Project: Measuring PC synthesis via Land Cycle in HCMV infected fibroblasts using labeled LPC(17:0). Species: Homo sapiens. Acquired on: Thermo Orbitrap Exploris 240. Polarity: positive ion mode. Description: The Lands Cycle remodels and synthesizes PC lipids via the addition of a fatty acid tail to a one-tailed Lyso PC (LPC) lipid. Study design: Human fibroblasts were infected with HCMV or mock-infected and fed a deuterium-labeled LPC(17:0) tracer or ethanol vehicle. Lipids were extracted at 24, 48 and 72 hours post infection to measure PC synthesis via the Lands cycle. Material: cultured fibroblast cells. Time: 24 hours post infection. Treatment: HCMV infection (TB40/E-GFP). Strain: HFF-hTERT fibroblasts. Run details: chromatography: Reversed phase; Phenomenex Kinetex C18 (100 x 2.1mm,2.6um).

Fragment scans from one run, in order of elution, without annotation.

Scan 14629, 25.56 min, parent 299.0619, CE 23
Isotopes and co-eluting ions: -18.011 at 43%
58.9531 18
77.8828 20
107.0212 24
122.9433 20
139.8790 20
148.8525 18
202.0774 100
225.1278 29
275.0964 22
289.2573 23
299.0623 53

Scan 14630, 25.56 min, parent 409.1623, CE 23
104.8513 17
144.1875 17
153.1395 18
173.8992 16
202.0778 84
298.1346 20
370.9967 18
409.1621 100

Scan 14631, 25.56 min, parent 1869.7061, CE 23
189.0807 19
202.0773 100
326.9565 23
835.6325 22
902.3867 21

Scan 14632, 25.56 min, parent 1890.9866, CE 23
202.0780 100
203.3903 27
385.5005 31
549.5524 28
753.4264 26

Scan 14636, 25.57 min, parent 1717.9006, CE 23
180.1625 28
196.1492 21
202.0781 100
203.1390 25
204.2625 23
208.1198 24
224.7465 23
434.7468 25
531.6650 23
562.3165 27
692.2012 28
696.1403 26
1380.8401 28

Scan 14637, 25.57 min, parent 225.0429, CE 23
50.9257 23
139.1207 22
171.0317 19
202.0776 100
203.0818 23
207.0320 23
225.0428 78

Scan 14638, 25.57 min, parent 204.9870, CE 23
88.9783 20
202.0779 21
204.9869 100

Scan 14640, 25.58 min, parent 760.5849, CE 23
202.0784 46
281.0521 32
299.0618 100
300.0631 39
301.0594 56
355.0700 32
357.0692 25
360.0314 24
416.0361 20
417.0332 41
429.0900 27
430.0893 34
431.0865 48
505.1068 37

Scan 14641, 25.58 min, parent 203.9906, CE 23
202.0779 50
203.9905 100

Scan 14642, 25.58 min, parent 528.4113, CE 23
156.9655 17
192.8046 16
202.0777 100
213.1708 18
215.1004 17
263.1939 17
263.9640 15
282.8127 18
311.9647 19
338.1163 17
450.0788 16

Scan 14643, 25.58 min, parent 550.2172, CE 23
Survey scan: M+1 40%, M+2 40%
77.9729 25
159.8680 28
202.0778 100
253.1840 26
465.9024 27

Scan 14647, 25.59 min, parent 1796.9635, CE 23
167.1651 20
200.7150 20
202.0777 100
276.2270 21
401.3531 21
908.7730 20
992.3677 25
1054.5665 23
1763.0780 21
